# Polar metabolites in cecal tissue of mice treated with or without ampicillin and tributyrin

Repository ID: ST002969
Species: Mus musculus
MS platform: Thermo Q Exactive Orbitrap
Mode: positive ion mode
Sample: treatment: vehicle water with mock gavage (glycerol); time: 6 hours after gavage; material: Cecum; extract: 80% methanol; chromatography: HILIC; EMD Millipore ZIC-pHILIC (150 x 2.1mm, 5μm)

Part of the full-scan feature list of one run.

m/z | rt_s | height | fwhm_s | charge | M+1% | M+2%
493.200 | 1088 | 6.5e4 | 13 | 1 | 20 | -
448.039 | 1088 | 5.7e4 | 9 | 1 | 10 | 37
144.102 | 1090 | 4.4e5 | 21 | - | - | -
402.091 | 1090 | 1.8e5 | 11 | - | - | -
277.103 | 1090 | 1.5e5 | 11 | - | - | -
297.996 | 1090 | 6.3e4 | 17 | - | - | -
196.878 | 1090 | 5.5e4 | 38 | - | - | -
259.093 | 1090 | 3.7e4 | 7 | - | - | -
444.032 | 1090 | 1.3e5 | 15 | 1 | 15 | -
697.062 | 1090 | 1.1e5 | 9 | 1 | 30 | 57
695.079 | 1090 | 1.1e5 | 13 | 1 | 26 | -
824.247 | 1090 | 4.1e4 | 9 | 1 | 30 | -
271.143 | 1092 | 1.5e5 | 40 | - | - | -
72.985 | 1092 | 1.2e5 | 21 | - | - | -
61.059 | 1092 | 7.6e4 | 44 | - | - | -
273.653 | 1092 | 4.1e4 | 9 | - | - | -
771.070 | 1092 | 4.2e4 | 9 | - | - | -
315.059 | 1093 | 1.5e5 | 11 | - | - | -
58.065 | 1093 | 9.8e4 | 23 | - | - | -
346.047 | 1093 | 7.1e4 | 13 | - | - | -
215.094 | 1093 | 3.8e4 | 31 | - | - | -
673.097 | 1094 | 3.9e5 | 13 | 1 | 23 | 13
554.248 | 1094 | 4.2e4 | 11 | 1 | 32 | -
209.069 | 1095 | 3.6e5 | 13 | 1 | 9 | 8
277.095 | 1095 | 3.0e5 | 19 | 1 | 14 | -
72.986 | 1095 | 1.1e5 | 7 | - | - | -
291.077 | 1095 | 5.5e4 | 19 | - | - | -
484.117 | 1096 | 3.2e5 | 15 | 1 | 15 | 7
711.052 | 1096 | 3.1e5 | 9 | 1 | 22 | 24
657.148 | 1096 | 3.0e5 | 15 | 1 | 24 | 12
749.008 | 1096 | 1.0e5 | 9 | 1 | 35 | 35
787.043 | 1096 | 5.5e4 | 15 | 1 | 36 | 25
538.127 | 1096 | 4.7e4 | 15 | - | - | -
308.081 | 1097 | 3.0e5 | 15 | 2 | 24 | -
174.896 | 1097 | 1.1e5 | 48 | - | - | -
84.044 | 1097 | 1.0e5 | 540 | - | - | -
347.121 | 1097 | 5.4e4 | 9 | - | - | -
484.976 | 1097 | 1.1e5 | 17 | 1 | 11 | -
862.957 | 1097 | 5.5e4 | 9 | 1 | 61 | 39
502.002 | 1097 | 5.1e4 | 19 | - | - | -
550.127 | 1097 | 3.6e4 | 15 | - | - | -
222.029 | 1099 | 1.3e5 | 13 | - | - | -
212.852 | 1099 | 6.5e4 | 19 | - | - | -
764.982 | 1099 | 2.0e5 | 11 | 1 | 41 | 44
786.964 | 1099 | 5.5e4 | 9 | 1 | 40 | 43
802.938 | 1101 | 1.5e5 | 12 | 1 | 36 | 49
556.138 | 1101 | 7.3e4 | 16 | 1 | 21 | 10
547.130 | 1101 | 4.5e4 | 8 | - | - | -
461.139 | 1101 | 4.4e4 | 13 | 1 | 19 | 14
314.171 | 1103 | 2.6e5 | 15 | 1 | 16 | -
278.573 | 1103 | 3.8e4 | 12 | - | - | -
232.040 | 1105 | 2.4e5 | 47 | 1 | 8 | 8
199.084 | 1105 | 6.1e4 | 15 | - | - | -
212.842 | 1107 | 1.2e5 | 16 | - | - | -
268.809 | 1107 | 4.5e4 | 16 | - | - | -
138.919 | 1109 | 1.4e5 | 12 | - | - | -
174.886 | 1111 | 1.1e5 | 18 | - | - | -
133.097 | 1115 | 3.2e5 | 29 | 1 | 6 | -
376.788 | 1115 | 8.9e4 | 29 | - | - | -
234.840 | 1115 | 6.8e4 | 29 | - | - | -
210.089 | 1115 | 6.1e4 | 39 | - | - | -
676.656 | 1115 | 6.3e4 | 28 | 1 | 15 | 67
578.699 | 1115 | 4.0e4 | 28 | - | - | -
115.086 | 1117 | 8.7e4 | 47 | - | - | -
576.700 | 1117 | 7.3e4 | 28 | - | - | -
514.700 | 1117 | 5.7e4 | 28 | - | - | -
638.701 | 1117 | 5.4e4 | 28 | - | - | -
776.612 | 1117 | 4.6e4 | 26 | - | - | -
232.842 | 1119 | 2.4e5 | 28 | - | - | -
138.919 | 1119 | 2.3e5 | 22 | - | - | -
124.923 | 1119 | 1.2e5 | 20 | - | - | -
314.787 | 1119 | 1.1e5 | 29 | - | - | -
72.985 | 1119 | 1.0e5 | 12 | - | - | -
260.837 | 1119 | 7.3e4 | 31 | - | - | -
338.832 | 1119 | 4.1e4 | 29 | - | - | -
152.022 | 1119 | 4.1e4 | 45 | - | - | -
316.803 | 1119 | 4.0e4 | 26 | - | - | -
276.832 | 1121 | 2.0e5 | 28 | - | - | -
278.830 | 1121 | 5.8e4 | 24 | - | - | -
58.065 | 1121 | 4.7e4 | 6 | - | - | -
262.852 | 1121 | 4.3e4 | 24 | - | - | -
476.744 | 1121 | 6.2e4 | 28 | - | - | -
452.699 | 1121 | 3.8e4 | 28 | - | - | -
149.117 | 1122 | 4.9e4 | 243 | - | - | -
79.990 | 1124 | 2.6e5 | 37 | - | - | -
243.981 | 1124 | 2.0e5 | 33 | - | - | -
150.112 | 1124 | 1.4e5 | 10 | - | - | -
332.162 | 1124 | 1.3e5 | 51 | - | - | -
334.012 | 1124 | 1.1e5 | 39 | - | - | -
198.923 | 1124 | 8.3e4 | 41 | - | - | -
156.042 | 1124 | 6.5e4 | 31 | - | - | -
180.871 | 1124 | 5.4e4 | 26 | - | - | -
98.926 | 1124 | 5.3e4 | 27 | - | - | -
177.879 | 1124 | 4.8e4 | 24 | - | - | -
140.918 | 1124 | 4.0e4 | 28 | - | - | -
316.785 | 1124 | 3.7e4 | 28 | - | - | -
298.813 | 1130 | 6.8e4 | 14 | - | - | -
216.868 | 1132 | 1.5e5 | 16 | - | - | -
244.863 | 1132 | 6.0e4 | 16 | - | - | -
260.858 | 1132 | 5.2e4 | 16 | - | - | -
218.866 | 1132 | 3.9e4 | 12 | - | - | -
246.878 | 1132 | 3.6e4 | 12 | - | - | -
162.899 | 1134 | 2.3e5 | 14 | - | - | -
106.950 | 1134 | 1.3e5 | 18 | - | - | -
72.986 | 1134 | 8.3e4 | 16 | - | - | -
282.840 | 1134 | 7.1e4 | 12 | - | - | -
228.889 | 1134 | 6.1e4 | 12 | - | - | -
284.855 | 1134 | 3.8e4 | 8 | - | - | -
90.055 | 1136 | 4.7e5 | 12 | 1 | 4 | -
200.894 | 1136 | 1.8e5 | 12 | - | - | -
132.077 | 1136 | 1.3e5 | 29 | - | - | -
151.035 | 1136 | 1.3e5 | 33 | 1 | 11 | -
122.945 | 1136 | 7.6e4 | 16 | - | - | -
158.165 | 1136 | 6.6e4 | 41 | - | - | -
230.904 | 1136 | 4.8e4 | 12 | - | - | -
268.881 | 1136 | 4.6e4 | 12 | - | - | -
80.954 | 1138 | 1.6e5 | 18 | - | - | -
266.866 | 1138 | 7.9e4 | 10 | - | - | -
72.986 | 1138 | 7.4e4 | 8 | - | - | -
184.920 | 1140 | 1.9e5 | 14 | - | - | -
150.112 | 1140 | 1.4e5 | 521 | - | - | -
212.915 | 1140 | 7.7e4 | 14 | - | - | -
214.930 | 1140 | 7.4e4 | 16 | - | - | -
252.907 | 1140 | 6.5e4 | 16 | - | - | -
280.902 | 1140 | 3.9e4 | 14 | - | - | -
250.892 | 1142 | 1.0e5 | 12 | - | - | -
58.065 | 1142 | 5.4e4 | 24 | - | - | -
334.874 | 1142 | 4.2e4 | 14 | - | - | -
139.050 | 1144 | 4.0e4 | 33 | - | - | -
130.969 | 1144 | 3.6e4 | 10 | - | - | -
464.082 | 1148 | 9.2e4 | 16 | 1 | 16 | -
168.946 | 1150 | 4.2e5 | 39 | - | - | -
198.957 | 1150 | 1.9e5 | 35 | - | - | -
196.941 | 1150 | 1.5e5 | 33 | - | - | -
106.971 | 1150 | 1.5e5 | 25 | - | - | -
105.042 | 1150 | 1.5e5 | 27 | - | - | -
158.964 | 1150 | 1.3e5 | 24 | - | - | -
148.116 | 1152 | 1.3e5 | 18 | - | - | -
132.003 | 1152 | 5.4e4 | 24 | - | - | -
742.202 | 1152 | 7.9e4 | 16 | 1 | 33 | 13
84.081 | 1154 | 2.0e5 | 35 | - | - | -
169.094 | 1154 | 5.3e4 | 14 | - | - | -
302.064 | 1154 | 3.9e4 | 16 | - | - | -
716.830 | 1154 | 4.1e4 | 24 | - | - | -
130.086 | 1156 | 5.6e5 | 22 | - | - | -
234.077 | 1156 | 5.5e5 | 27 | 1 | 8 | 5
155.127 | 1156 | 2.3e5 | 20 | - | - | -
264.928 | 1156 | 1.1e5 | 31 | - | - | -
191.103 | 1156 | 6.6e4 | 24 | - | - | -
316.188 | 1156 | 6.2e4 | 27 | - | - | -
371.605 | 1156 | 5.9e4 | 16 | - | - | -
129.102 | 1156 | 4.3e4 | 43 | - | - | -
137.103 | 1156 | 4.2e4 | 14 | - | - | -
570.847 | 1156 | 7.8e4 | 24 | 1 | 9 | -
508.847 | 1156 | 5.5e4 | 24 | - | - | -
676.812 | 1156 | 5.3e4 | 22 | - | - | -
592.829 | 1156 | 5.3e4 | 22 | 1 | 8 | -
632.848 | 1156 | 4.6e4 | 24 | 1 | 14 | -
548.865 | 1156 | 4.5e4 | 24 | - | - | -
738.813 | 1156 | 4.1e4 | 22 | 1 | 14 | -
476.857 | 1156 | 3.6e4 | 25 | - | - | -
318.900 | 1158 | 1.1e5 | 29 | - | - | -
189.135 | 1158 | 7.5e4 | 20 | - | - | -
216.066 | 1158 | 4.9e4 | 24 | - | - | -
332.916 | 1158 | 3.6e4 | 29 | - | - | -
446.846 | 1158 | 8.8e4 | 24 | - | - | -
486.865 | 1158 | 6.6e4 | 27 | 1 | 9 | -
654.830 | 1158 | 5.7e4 | 22 | 1 | 14 | -
448.862 | 1158 | 4.1e4 | 25 | - | - | -
698.794 | 1158 | 3.6e4 | 20 | - | - | -
530.829 | 1158 | 3.5e4 | 22 | - | - | -
302.905 | 1160 | 8.2e4 | 26 | - | - | -
296.918 | 1162 | 1.0e5 | 35 | - | - | -
226.951 | 1162 | 7.0e4 | 35 | - | - | -
252.928 | 1162 | 4.4e4 | 35 | - | - | -
380.900 | 1162 | 4.2e4 | 31 | - | - | -
261.121 | 1164 | 5.9e4 | 41 | - | - | -
304.921 | 1164 | 5.5e4 | 26 | - | - | -
156.063 | 1164 | 4.6e4 | 33 | - | - | -
90.055 | 1166 | 4.6e5 | 18 | - | - | -
236.933 | 1166 | 1.6e5 | 33 | - | - | -
58.065 | 1166 | 6.2e4 | 16 | - | - | -
234.918 | 1168 | 2.3e5 | 37 | - | - | -
274.910 | 1168 | 7.9e4 | 29 | - | - | -
178.123 | 1168 | 3.7e4 | 446 | - | - | -
73.065 | 1170 | 3.7e4 | 557 | - | - | -
139.098 | 1172 | 2.5e5 | 126 | 1 | 6 | -
186.912 | 1172 | 5.0e4 | 50 | - | - | -
130.097 | 1172 | 4.1e4 | 32 | - | - | -
176.116 | 1174 | 2.1e5 | 28 | - | - | -
72.986 | 1174 | 7.6e4 | 10 | - | - | -
252.907 | 1176 | 3.8e4 | 30 | - | - | -
164.930 | 1177 | 1.9e5 | 143 | - | - | -
70.065 | 1177 | 1.1e5 | 49 | - | - | -
219.109 | 1177 | 5.7e4 | 24 | - | - | -
219.083 | 1177 | 5.4e4 | 20 | - | - | -
184.130 | 1177 | 5.3e4 | 24 | - | - | -
232.917 | 1177 | 3.6e4 | 48 | - | - | -
197.101 | 1179 | 8.3e4 | 26 | - | - | -
386.207 | 1179 | 7.3e4 | 22 | - | - | -
146.926 | 1179 | 4.4e4 | 125 | - | - | -
308.091 | 1179 | 4.3e4 | 34 | - | - | -
158.092 | 1179 | 3.7e4 | 26 | - | - | -
598.069 | 1180 | 4.7e4 | 18 | 1 | 19 | 7
90.055 | 1181 | 5.1e5 | 119 | - | - | -
184.124 | 1181 | 1.9e5 | 28 | - | - | -
132.077 | 1181 | 1.5e5 | 113 | - | - | -
184.920 | 1181 | 1.1e5 | 103 | - | - | -
252.163 | 1181 | 8.2e4 | 16 | - | - | -
213.075 | 1181 | 5.1e4 | 24 | - | - | -
603.024 | 1182 | 4.6e4 | 16 | 1 | 19 | 5
625.006 | 1182 | 4.0e4 | 16 | 1 | 21 | -
72.985 | 1183 | 1.1e5 | 20 | - | - | -
118.061 | 1183 | 5.7e4 | 30 | - | - | -
142.948 | 1195 | 2.5e5 | 193 | - | - | -
252.049 | 1195 | 4.1e4 | 187 | - | - | -
251.054 | 1207 | 3.7e4 | 193 | - | - | -
160.901 | 1209 | 1.3e5 | 339 | - | - | -
106.086 | 1211 | 2.3e5 | 523 | - | - | -
180.904 | 1215 | 1.2e5 | 139 | - | - | -
158.922 | 1215 | 1.0e5 | 187 | - | - | -
72.081 | 1217 | 1.9e5 | 127 | - | - | -
89.107 | 1217 | 1.2e5 | 97 | - | - | -
166.046 | 1223 | 3.8e4 | 364 | - | - | -
72.986 | 1231 | 7.6e4 | 18 | - | - | -
83.060 | 1241 | 2.4e5 | 191 | 1 | 5 | -
72.986 | 1251 | 7.8e4 | 16 | - | - | -
139.050 | 1251 | 4.9e4 | 492 | - | - | -
58.065 | 1255 | 6.2e4 | 18 | - | - | -
139.098 | 1261 | 2.1e5 | 331 | - | - | -
170.075 | 1265 | 3.9e4 | 6 | - | - | -
58.065 | 1277 | 5.7e4 | 30 | - | - | -
72.986 | 1291 | 7.2e4 | 24 | - | - | -
83.060 | 1323 | 2.4e5 | 315 | - | - | -
72.986 | 1345 | 7.8e4 | 36 | - | - | -
58.065 | 1347 | 5.8e4 | 66 | - | - | -
72.987 | 1351 | 6.4e4 | 6 | - | - | -
126.055 | 1351 | 6.4e4 | 209 | - | - | -
72.986 | 1356 | 7.8e4 | 10 | - | - | -
257.933 | 1358 | 3.8e4 | 24 | - | - | -
58.065 | 1370 | 5.8e4 | 32 | - | - | -
72.986 | 1376 | 8.0e4 | 52 | - | - | -
146.165 | 1392 | 8.0e4 | 526 | - | - | -
294.218 | 1404 | 1.1e5 | 78 | - | - | -
58.065 | 1404 | 5.5e4 | 36 | - | - | -
209.069 | 1414 | 4.6e4 | 343 | - | - | -
72.986 | 1424 | 7.2e4 | 22 | - | - | -
110.060 | 1438 | 7.3e4 | 557 | - | - | -
72.986 | 1440 | 7.2e4 | 24 | - | - | -
58.065 | 1462 | 5.9e4 | 191 | - | - | -
292.202 | 1464 | 1.2e5 | 130 | - | - | -
110.008 | 1466 | 3.9e4 | 329 | - | - | -
192.062 | 1480 | 8.6e4 | 418 | - | - | -
72.986 | 1480 | 7.7e4 | 8 | - | - | -
148.060 | 1482 | 6.5e4 | 12 | - | - | -
230.175 | 1482 | 4.3e4 | 482 | - | - | -
167.013 | 1486 | 3.2e5 | 416 | - | - | -
123.040 | 1492 | 3.9e4 | 319 | - | - | -
171.102 | 1494 | 7.0e4 | 492 | - | - | -
193.974 | 1494 | 6.1e4 | 418 | - | - | -
169.046 | 1496 | 5.8e4 | 371 | - | - | -
215.164 | 1498 | 4.4e4 | 317 | - | - | -
96.044 | 1500 | 1.0e5 | 539 | - | - | -
125.986 | 1500 | 9.5e4 | 373 | - | - | -
101.034 | 1500 | 3.6e4 | 480 | - | - | -
120.065 | 1504 | 1.1e5 | 450 | - | - | -
72.986 | 1508 | 7.9e4 | 28 | - | - | -
208.039 | 1510 | 4.4e4 | 424 | - | - | -
109.076 | 1512 | 5.9e4 | 559 | - | - | -
213.148 | 1512 | 4.4e4 | 367 | - | - | -
158.081 | 1516 | 5.0e4 | 484 | - | - | -
141.102 | 1532 | 4.1e4 | 273 | - | - | -
247.101 | 1534 | 7.4e4 | 233 | - | - | -
124.059 | 1536 | 6.9e4 | 507 | - | - | -
126.037 | 1536 | 4.9e4 | 195 | - | - | -
106.050 | 1536 | 3.6e4 | 158 | - | - | -
72.986 | 1542 | 8.0e4 | 42 | - | - | -
168.077 | 1546 | 8.0e4 | 557 | - | - | -
75.100 | 1546 | 4.8e4 | 535 | - | - | -
103.050 | 1546 | 4.6e4 | 462 | - | - | -
98.071 | 1554 | 6.5e4 | 683 | - | - | -
140.971 | 1554 | 5.3e4 | 307 | - | - | -
75.055 | 1554 | 4.3e4 | 701 | - | - | -
202.144 | 1554 | 3.6e4 | 451 | - | - | -
84.056 | 1556 | 1.8e5 | 537 | - | - | -
128.071 | 1558 | 1.2e5 | 724 | - | - | -
197.017 | 1558 | 5.9e4 | 174 | - | - | -
135.084 | 1558 | 3.6e4 | 466 | - | - | -
173.117 | 1562 | 5.8e4 | 509 | - | - | -
119.039 | 1564 | 8.2e4 | 170 | - | - | -
187.133 | 1566 | 1.2e5 | 509 | - | - | -
227.164 | 1568 | 3.8e4 | 168 | - | - | -
72.987 | 1582 | 8.1e4 | 20 | - | - | -
135.102 | 1594 | 3.0e5 | 509 | - | - | -
85.051 | 1594 | 3.6e4 | 536 | - | - | -
151.096 | 1600 | 1.4e5 | 496 | - | - | -
113.107 | 1600 | 5.5e4 | 474 | - | - | -
162.076 | 1600 | 5.1e4 | 263 | - | - | -
141.091 | 1600 | 5.1e4 | 494 | - | - | -
153.033 | 1602 | 8.4e4 | 416 | - | - | -
143.040 | 1602 | 7.8e4 | 263 | - | - | -
124.039 | 1604 | 1.7e5 | 555 | - | - | -
81.017 | 1604 | 6.8e4 | 478 | - | - | -
116.143 | 1604 | 6.6e4 | 420 | - | - | -
204.159 | 1604 | 6.5e4 | 315 | - | - | -
256.166 | 1604 | 6.0e4 | 454 | - | - | -
83.085 | 1610 | 9.6e4 | 705 | - | - | -
97.076 | 1610 | 7.8e4 | 529 | - | - | -
126.077 | 1610 | 7.6e4 | 645 | - | - | -
89.060 | 1612 | 7.1e4 | 707 | - | - | -
103.131 | 1612 | 6.9e4 | 343 | - | - | -
339.264 | 1612 | 3.5e4 | 18 | - | - | -
101.115 | 1614 | 1.3e5 | 737 | - | - | -
290.269 | 1614 | 8.0e4 | 14 | - | - | -
332.162 | 1614 | 7.7e4 | 12 | - | - | -
107.070 | 1614 | 7.4e4 | 253 | - | - | -
293.222 | 1614 | 5.2e4 | 12 | - | - | -
168.123 | 1614 | 4.2e4 | 311 | - | - | -
316.188 | 1614 | 3.6e4 | 14 | - | - | -
163.133 | 1616 | 4.4e5 | 255 | 1 | 10 | -
228.196 | 1616 | 2.8e5 | 20 | 1 | 14 | -
278.211 | 1616 | 2.6e5 | 14 | 1 | 20 | -
222.149 | 1616 | 9.9e4 | 14 | - | - | -
72.986 | 1616 | 7.7e4 | 26 | - | - | -
296.258 | 1616 | 7.3e4 | 12 | - | - | -
295.238 | 1616 | 6.2e4 | 12 | - | - | -
180.159 | 1616 | 6.0e4 | 229 | - | - | -
220.133 | 1616 | 5.9e4 | 16 | - | - | -
279.159 | 1616 | 4.9e4 | 20 | - | - | -
298.274 | 1616 | 4.7e4 | 16 | - | - | -
149.023 | 1616 | 4.1e4 | 34 | - | - | -
352.321 | 1616 | 4.0e4 | 12 | - | - | -
294.206 | 1616 | 3.9e4 | 14 | - | - | -
278.248 | 1616 | 3.7e4 | 34 | - | - | -
202.144 | 1616 | 3.7e4 | 46 | - | - | -
280.263 | 1618 | 2.2e5 | 14 | 1 | 16 | -
155.107 | 1618 | 1.3e5 | 371 | - | - | -
200.164 | 1618 | 9.2e4 | 24 | - | - | -
226.180 | 1618 | 9.2e4 | 26 | - | - | -
109.101 | 1618 | 8.0e4 | 323 | - | - | -
214.180 | 1618 | 6.4e4 | 22 | - | - | -
186.149 | 1618 | 4.6e4 | 527 | - | - | -
209.165 | 1618 | 3.9e4 | 20 | - | - | -
336.326 | 1618 | 3.6e4 | 18 | - | - | -
282.279 | 1620 | 2.0e5 | 14 | 1 | 17 | -
208.170 | 1620 | 8.0e4 | 16 | - | - | -
256.263 | 1620 | 7.0e4 | 24 | - | - | -
186.185 | 1620 | 5.0e4 | 30 | - | - | -
338.342 | 1622 | 5.8e5 | 16 | 1 | 23 | -
235.180 | 1622 | 7.9e4 | 16 | - | - | -
242.248 | 1622 | 6.8e4 | 18 | - | - | -
250.180 | 1622 | 4.9e4 | 18 | - | - | -
263.212 | 1622 | 4.7e4 | 14 | - | - | -
168.138 | 1622 | 4.3e4 | 30 | - | - | -
212.164 | 1622 | 4.2e4 | 22 | - | - | -
310.310 | 1622 | 3.8e4 | 14 | - | - | -
220.170 | 1622 | 3.7e4 | 16 | - | - | -
229.170 | 1624 | 7.3e4 | 14 | - | - | -
228.232 | 1624 | 4.5e4 | 78 | - | - | -
237.196 | 1624 | 3.9e4 | 22 | - | - | -
172.170 | 1624 | 3.7e4 | 22 | - | - | -
226.216 | 1624 | 3.6e4 | 20 | - | - | -
240.232 | 1624 | 3.6e4 | 16 | - | - | -
202.180 | 1626 | 3.3e5 | 749 | 1 | 12 | -
193.134 | 1626 | 6.2e4 | 36 | - | - | -
190.134 | 1626 | 5.2e4 | 18 | - | - | -
181.134 | 1626 | 4.4e4 | 26 | - | - | -
169.134 | 1626 | 3.8e4 | 152 | - | - | -
155.118 | 1626 | 3.7e4 | 200 | - | - | -
663.454 | 1626 | 3.0e5 | 18 | 1 | 49 | 13
680.480 | 1626 | 1.8e5 | 20 | 1 | 46 | 12
701.410 | 1626 | 4.8e4 | 18 | 1 | 53 | 15
708.512 | 1626 | 4.5e4 | 18 | 1 | 45 | 13
180.102 | 1628 | 4.3e4 | 38 | - | - | -
168.946 | 1630 | 4.2e4 | 78 | - | - | -
647.459 | 1632 | 3.7e4 | 24 | 1 | 46 | 12
274.274 | 1634 | 1.1e5 | 22 | 1 | 17 | -
246.243 | 1634 | 5.8e4 | 26 | - | - | -
537.536 | 1634 | 2.7e5 | 28 | 1 | 37 | 8
72.986 | 1636 | 5.4e4 | 8 | - | - | -
565.567 | 1650 | 2.6e5 | 44 | 1 | 40 | -
72.986 | 1652 | 5.2e4 | 26 | - | - | -
593.598 | 1674 | 5.3e4 | 74 | 1 | 44 | -
144.927 | 1721 | 1.6e5 | 12 | - | - | -
72.986 | 1733 | 5.2e4 | 47 | - | - | -
72.986 | 1759 | 5.4e4 | 34 | - | - | -
